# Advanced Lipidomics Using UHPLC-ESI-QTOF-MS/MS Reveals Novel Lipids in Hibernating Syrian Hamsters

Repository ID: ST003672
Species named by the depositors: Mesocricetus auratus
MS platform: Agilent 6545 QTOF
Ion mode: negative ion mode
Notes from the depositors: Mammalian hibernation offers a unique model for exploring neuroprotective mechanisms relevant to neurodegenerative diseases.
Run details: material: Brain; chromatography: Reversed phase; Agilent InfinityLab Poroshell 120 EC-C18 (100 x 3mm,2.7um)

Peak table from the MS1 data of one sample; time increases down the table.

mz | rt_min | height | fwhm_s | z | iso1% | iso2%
195.138 | 0.90 | 6.9e2 | 10 | - | - | -
131.082 | 0.90 | 6.1e2 | 18 | - | - | -
396.245 | 0.90 | 5.8e2 | 11 | - | - | -
219.138 | 0.92 | 3.4e3 | 6 | 1 | 15 | -
377.232 | 0.92 | 1.4e3 | 12 | - | - | -
201.149 | 0.92 | 1.3e3 | 4 | - | - | -
289.180 | 0.92 | 1.1e3 | 6 | - | - | -
99.925 | 0.92 | 9.6e2 | 13 | - | - | -
554.307 | 0.92 | 7.6e2 | 8 | - | - | -
183.138 | 0.92 | 7.5e2 | 8 | - | - | -
152.034 | 0.92 | 7.4e2 | 4 | - | - | -
374.221 | 0.92 | 6.0e2 | 17 | - | - | -
331.191 | 0.94 | 3.2e3 | 9 | - | - | -
293.211 | 0.94 | 1.5e3 | 7 | - | - | -
379.249 | 0.96 | 1.7e3 | 10 | - | - | -
328.220 | 0.96 | 1.7e3 | 12 | - | - | -
147.029 | 0.96 | 6.5e2 | 10 | - | - | -
115.003 | 0.97 | 3.8e3 | 23 | - | - | -
239.165 | 0.97 | 1.5e3 | 8 | - | - | -
173.104 | 0.97 | 7.8e2 | 21 | - | - | -
277.182 | 0.98 | 3.0e3 | 5 | 1 | 19 | -
357.264 | 0.98 | 2.8e3 | 6 | - | - | -
61.989 | 0.98 | 2.5e3 | 10 | - | - | -
355.248 | 0.98 | 2.3e3 | 11 | 1 | 27 | -
341.231 | 0.98 | 2.0e3 | 5 | 1 | 32 | -
357.226 | 0.98 | 1.9e3 | 7 | - | - | -
385.259 | 0.98 | 1.7e3 | 4 | - | - | -
373.259 | 0.98 | 1.6e3 | 4 | - | - | -
395.243 | 0.98 | 1.6e3 | 14 | - | - | -
506.252 | 0.98 | 1.3e3 | 6 | 1 | 50 | -
305.214 | 0.98 | 1.2e3 | 9 | - | - | -
169.123 | 0.98 | 1.2e3 | 5 | - | - | -
425.254 | 0.98 | 1.2e3 | 6 | - | - | -
361.236 | 0.98 | 1.1e3 | 5 | - | - | -
397.259 | 0.98 | 1.1e3 | 5 | - | - | -
508.266 | 0.98 | 9.8e2 | 9 | - | - | -
441.249 | 0.98 | 9.4e2 | 11 | - | - | -
439.233 | 0.98 | 9.3e2 | 11 | - | - | -
401.251 | 0.98 | 8.7e2 | 6 | - | - | -
368.281 | 0.98 | 8.7e2 | 5 | - | - | -
384.277 | 0.98 | 8.5e2 | 5 | - | - | -
363.252 | 0.98 | 8.4e2 | 5 | - | - | -
399.238 | 0.98 | 8.0e2 | 12 | - | - | -
377.196 | 0.98 | 7.8e2 | 11 | - | - | -
426.285 | 0.98 | 7.5e2 | 4 | - | - | -
427.270 | 0.98 | 7.5e2 | 8 | - | - | -
477.284 | 0.98 | 7.1e2 | 6 | - | - | -
407.242 | 0.98 | 6.1e2 | 5 | - | - | -
471.296 | 0.98 | 6.0e2 | 4 | - | - | -
376.229 | 0.98 | 5.7e2 | 5 | - | - | -
291.197 | 0.98 | 3.3e3 | 9 | 1 | 17 | -
339.253 | 0.98 | 3.3e3 | 5 | 1 | 27 | -
536.299 | 0.98 | 2.6e3 | 4 | 1 | 37 | 17
465.262 | 0.98 | 2.5e3 | 2 | 1 | 34 | 30
371.243 | 0.98 | 1.9e3 | 11 | - | - | -
522.284 | 0.98 | 1.8e3 | 6 | - | - | -
315.216 | 0.98 | 1.7e3 | 12 | - | - | -
255.196 | 0.98 | 1.6e3 | 8 | - | - | -
538.278 | 0.98 | 1.6e3 | 3 | - | - | -
375.218 | 0.98 | 1.5e3 | 14 | - | - | -
253.180 | 0.98 | 1.5e3 | 5 | - | - | -
387.238 | 0.98 | 1.4e3 | 9 | - | - | -
552.293 | 0.98 | 1.4e3 | 5 | - | - | -
249.149 | 0.98 | 1.4e3 | 6 | - | - | -
241.180 | 0.98 | 1.4e3 | 9 | - | - | -
383.243 | 0.98 | 1.3e3 | 7 | - | - | -
399.270 | 0.98 | 1.3e3 | 44 | - | - | -
409.260 | 0.98 | 1.3e3 | 6 | - | - | -
479.301 | 0.98 | 1.2e3 | 4 | - | - | -
373.204 | 0.98 | 1.2e3 | 8 | - | - | -
375.234 | 0.98 | 1.1e3 | 7 | - | - | -
534.284 | 0.98 | 1.0e3 | 4 | - | - | -
443.265 | 0.98 | 9.6e2 | 9 | - | - | -
553.296 | 0.98 | 9.5e2 | 3 | - | - | -
481.258 | 0.98 | 9.4e2 | 5 | - | - | -
467.302 | 0.98 | 9.4e2 | 5 | - | - | -
325.237 | 0.98 | 9.2e2 | 5 | - | - | -
383.280 | 0.98 | 9.1e2 | 4 | - | - | -
524.264 | 0.98 | 9.0e2 | 11 | - | - | -
413.255 | 0.98 | 8.6e2 | 5 | - | - | -
380.250 | 0.98 | 8.4e2 | 8 | - | - | -
608.320 | 0.98 | 8.2e2 | 4 | - | - | -
381.263 | 0.98 | 8.1e2 | 12 | - | - | -
424.269 | 0.98 | 7.7e2 | 8 | - | - | -
329.175 | 0.98 | 7.6e2 | 6 | - | - | -
421.258 | 0.98 | 7.5e2 | 5 | - | - | -
493.279 | 0.98 | 7.5e2 | 8 | - | - | -
469.281 | 0.98 | 7.5e2 | 9 | - | - | -
445.281 | 0.98 | 6.8e2 | 8 | - | - | -
257.174 | 0.98 | 6.8e2 | 9 | - | - | -
365.233 | 0.98 | 6.7e2 | 7 | - | - | -
265.216 | 0.98 | 6.5e2 | 5 | - | - | -
287.221 | 0.98 | 6.3e2 | 6 | - | - | -
412.270 | 0.98 | 6.3e2 | 15 | - | - | -
396.275 | 0.98 | 6.1e2 | 5 | - | - | -
363.217 | 0.98 | 5.8e2 | 6 | - | - | -
511.288 | 0.98 | 5.7e2 | 10 | - | - | -
237.185 | 1.00 | 1.3e3 | 4 | - | - | -
409.108 | 1.02 | 9.1e2 | 10 | - | - | -
145.097 | 1.02 | 8.0e2 | 23 | - | - | -
